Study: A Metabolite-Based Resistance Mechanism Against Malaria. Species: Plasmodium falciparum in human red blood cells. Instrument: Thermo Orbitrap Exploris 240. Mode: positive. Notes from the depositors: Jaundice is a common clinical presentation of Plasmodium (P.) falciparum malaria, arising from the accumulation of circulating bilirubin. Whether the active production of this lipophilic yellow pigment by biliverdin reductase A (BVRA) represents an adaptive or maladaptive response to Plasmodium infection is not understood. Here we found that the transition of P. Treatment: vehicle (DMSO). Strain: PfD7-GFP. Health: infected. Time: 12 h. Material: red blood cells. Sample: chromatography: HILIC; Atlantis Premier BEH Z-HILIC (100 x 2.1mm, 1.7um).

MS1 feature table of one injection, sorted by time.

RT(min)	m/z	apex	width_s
17.29	795.998	2.2e5	8
17.29	757.703	2.2e5	7
17.29	794.946	2.2e5	8
17.29	850.169	2.0e5	16
17.29	857.068	2.0e5	7
17.29	721.049	2.0e5	7
17.29	844.164	1.9e5	17
17.29	892.411	1.8e5	10
17.29	795.314	1.7e5	22
17.29	800.630	1.6e5	8
17.29	839.222	1.4e5	19
17.29	795.419	1.4e5	8
17.29	795.684	1.4e5	12
17.29	765.554	1.3e5	6
17.30	838.887	4.4e5	8
17.30	846.995	2.4e5	8
17.30	837.942	2.1e5	10
17.30	798.474	2.1e5	10
17.30	799.686	2.1e5	12
17.30	838.664	2.0e5	17
17.30	800.471	1.9e5	12
17.30	756.450	1.9e5	10
17.30	846.164	1.8e5	9
17.30	889.054	1.6e5	12
17.30	843.055	1.5e5	10
17.30	893.760	1.5e5	18
17.30	714.725	1.5e5	12
17.30	847.386	1.5e5	8
17.30	800.576	1.5e5	15
17.30	760.198	1.4e5	12
17.30	795.211	1.2e5	5
17.30	88.550	1.1e5	18
17.30	210.110	1.1e5	31
17.30	779.973	1.0e5	12
17.30	754.899	8.7e4	6
17.32	796.157	4.1e5	12
17.32	889.175	2.5e5	8
17.32	857.769	2.4e5	10
17.32	887.467	1.6e5	9
17.32	845.774	1.4e5	11
17.32	896.763	1.3e5	9
17.32	98.961	9.1e4	11
17.34	893.938	2.2e5	9
17.34	794.577	1.9e5	7
17.34	894.819	1.6e5	5
17.34	797.684	1.6e5	18
17.34	839.776	1.5e5	7
17.34	144.957	1.3e5	40
17.34	892.821	1.2e5	7
17.34	858.063	1.1e5	9
17.34	194.975	9.9e4	24
17.34	890.118	9.6e4	6
17.34	203.223	6.9e4	6
17.35	887.939	2.4e5	16
17.35	896.293	2.0e5	5
17.35	896.467	1.6e5	17
17.35	832.272	1.6e5	5
17.35	844.112	1.5e5	6
17.35	798.684	1.4e5	20
17.35	892.352	1.4e5	15
17.35	723.097	1.3e5	8
17.35	755.100	1.1e5	11
17.35	758.650	1.0e5	5
17.35	845.328	9.7e4	6
17.35	114.055	7.3e4	24
17.37	895.524	1.4e5	8
17.37	892.529	1.4e5	5
17.37	839.832	1.3e5	10
17.37	887.113	1.1e5	13
17.37	805.792	8.9e4	6
17.38	844.000	1.6e5	10
17.38	799.839	1.6e5	6
17.38	192.976	1.4e5	46
17.38	848.274	1.4e5	8
17.38	794.526	1.2e5	7
17.38	844.165	1.2e5	5
17.40	894.407	2.5e5	31
17.40	846.774	1.8e5	9
17.40	799.790	1.5e5	5
17.40	756.400	1.4e5	9
17.40	795.948	1.4e5	7
17.40	888.882	9.5e4	8
17.40	802.313	8.7e4	10
17.40	755.250	7.8e4	7
17.41	798.894	2.0e5	10
17.41	759.150	1.0e5	7
17.41	891.354	9.0e4	6
17.43	896.586	9.2e4	6
17.43	846.271	7.1e4	6
17.44	756.351	1.4e5	10
17.44	893.645	1.3e5	8
17.46	139.123	2.2e5	60
17.46	838.388	9.0e4	5
17.46	839.444	8.6e4	6
17.46	156.149	8.3e4	45
17.46	374.301	7.3e4	53
17.46	894.702	5.7e4	7
17.47	796.473	7.9e4	6
17.49	893.936	6.7e4	7
17.49	723.192	6.0e4	5
17.50	182.165	1.2e5	73
17.52	116.107	1.0e5	63
17.52	159.149	5.9e4	66
17.55	194.117	3.1e5	49
17.56	117.139	6.6e4	41
17.63	184.181	1.8e5	22
17.66	194.117	3.0e5	18
17.66	157.133	1.1e5	78
17.67	143.154	9.8e4	48
17.69	115.123	5.1e5	35
17.70	171.149	2.3e5	6
17.75	184.181	1.7e5	5
17.78	102.128	3.4e5	31
17.86	113.107	4.8e5	43
17.86	184.181	1.9e5	38
17.93	102.128	3.5e5	30
17.95	167.154	1.8e5	47
17.97	72.081	2.4e5	54
18.16	194.117	1.8e5	24
18.54	194.117	1.4e5	5
18.60	194.117	1.3e5	7
18.63	111.091	4.1e5	6
18.98	194.117	1.5e5	23
19.01	76.039	2.8e5	362
19.09	239.149	4.1e5	67
19.10	194.117	1.5e5	14
19.18	60.044	4.2e5	42
19.21	239.149	4.0e5	6
19.29	74.096	1.3e5	4
19.34	194.117	1.5e5	5
19.44	194.117	1.6e5	6
19.52	194.117	1.7e5	13
19.81	194.117	1.8e5	12
19.93	74.097	1.6e5	5
